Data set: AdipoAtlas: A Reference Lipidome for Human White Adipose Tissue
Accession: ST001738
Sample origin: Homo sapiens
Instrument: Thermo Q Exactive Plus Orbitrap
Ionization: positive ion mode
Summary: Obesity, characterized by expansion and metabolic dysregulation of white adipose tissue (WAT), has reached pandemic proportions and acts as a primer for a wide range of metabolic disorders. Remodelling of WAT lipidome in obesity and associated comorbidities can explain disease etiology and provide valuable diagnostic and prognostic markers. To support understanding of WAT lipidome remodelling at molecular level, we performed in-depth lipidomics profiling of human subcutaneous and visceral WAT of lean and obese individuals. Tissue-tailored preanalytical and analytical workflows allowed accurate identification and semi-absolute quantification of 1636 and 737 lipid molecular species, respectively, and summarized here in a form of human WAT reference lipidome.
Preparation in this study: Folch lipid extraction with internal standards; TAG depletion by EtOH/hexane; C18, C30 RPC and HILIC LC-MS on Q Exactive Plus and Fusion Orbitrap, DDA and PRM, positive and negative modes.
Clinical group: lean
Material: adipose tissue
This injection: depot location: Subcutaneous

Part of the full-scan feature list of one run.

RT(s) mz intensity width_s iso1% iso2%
360 576.341 2.6e5 24 - -
360 799.521 6.3e5 18 - -
360 529.682 6.2e5 7 88 -
360 539.026 3.8e5 10 - -
360 260.166 2.5e5 4 - -
361 342.176 1.2e6 4 14 -
361 467.302 3.5e5 4 36 -
361 302.196 3.5e5 4 - -
361 489.776 3.4e5 6 63 -
361 265.122 2.6e5 3 - -
362 347.131 7.9e5 4 - -
362 198.951 7.2e5 4 - -
362 476.769 4.9e5 7 33 -
362 199.949 3.0e5 3 - -
362 214.095 3.0e5 4 - -
362 165.001 3.0e5 2 - -
362 153.064 2.8e5 4 - -
362 218.937 2.6e5 2 - -
362 222.005 2.1e6 3 - -
362 198.989 1.6e6 3 - -
362 247.004 1.3e6 3 - -
362 282.950 1.2e6 4 - -
362 164.921 9.9e5 3 - -
362 209.040 8.8e5 3 - -
362 369.113 7.5e5 3 - -
362 157.084 7.3e5 12 - -
362 281.952 6.6e5 3 - -
362 189.970 6.3e5 4 - -
362 174.014 4.7e5 3 - -
362 765.970 4.7e5 4 - -
362 239.978 4.6e5 4 - -
362 189.073 3.9e5 6 - -
362 258.962 3.6e5 4 - -
362 492.254 3.4e5 4 56 -
362 206.028 3.4e5 3 - -
362 285.948 3.0e5 3 - -
362 243.938 2.5e5 2 - -
362 287.104 2.5e5 2 - -
363 271.973 2.3e6 3 - -
363 244.954 2.0e6 4 - -
363 186.990 1.8e6 2 - -
363 329.007 1.2e6 4 - -
363 435.979 1.1e6 3 - -
363 364.953 9.8e5 4 - -
363 408.960 7.4e5 4 - -
363 367.952 7.1e5 5 - -
363 246.951 6.1e5 5 - -
363 363.955 5.9e5 4 - -
363 326.957 5.7e5 2 - -
363 185.115 5.5e5 5 - -
363 556.996 5.2e5 3 - -
363 246.923 4.9e5 3 - -
363 724.421 4.4e5 3 119 -
363 328.927 4.2e5 3 - -
363 369.950 3.9e5 4 - -
363 410.957 3.6e5 2 - -
363 256.017 3.2e5 2 - -
363 151.084 2.5e5 3 - -
363 161.019 2.5e5 2 - -
363 362.957 2.7e6 4 - -
363 228.984 1.3e6 4 - -
363 444.960 1.3e6 4 - -
363 517.982 1.2e6 4 - -
363 202.969 1.1e6 4 - -
363 809.960 1.1e6 3 - -
363 353.976 1.0e6 3 - -
363 468.971 9.3e5 4 - -
363 411.010 8.2e5 4 - -
363 530.982 8.2e5 15 - -
363 599.985 7.8e5 6 - -
363 245.078 5.8e5 7 - -
363 721.944 4.2e5 4 72 -
363 645.954 3.8e5 2 - -
363 746.435 2.4e5 4 - -
364 900.968 1.8e6 11 - -
364 626.486 1.7e6 12 65 -
364 448.978 1.5e6 4 - -
364 366.975 1.4e6 4 - -
364 526.963 1.2e6 5 - -
364 514.983 1.2e6 7 - -
364 185.165 8.8e5 6 - -
364 632.977 8.3e5 4 - -
364 850.962 8.0e5 3 - -
364 319.078 7.0e5 15 - -
364 550.974 5.5e5 4 - -
364 677.977 2.6e6 5 - -
364 268.986 2.5e6 10 - -
364 582.995 2.3e6 10 - -
364 269.013 1.9e6 2 - -
364 872.495 1.7e6 5 - -
364 749.491 1.6e6 10 - -
364 768.447 1.6e6 6 - -
364 1064.975 1.2e6 11 - -
364 727.957 9.8e5 4 - -
364 882.984 9.5e5 8 - -
364 1159.005 9.4e5 10 - -
364 790.962 9.1e5 13 - -
364 268.952 8.7e5 4 - -
364 872.996 8.3e5 10 - -
364 612.984 7.8e5 13 - -
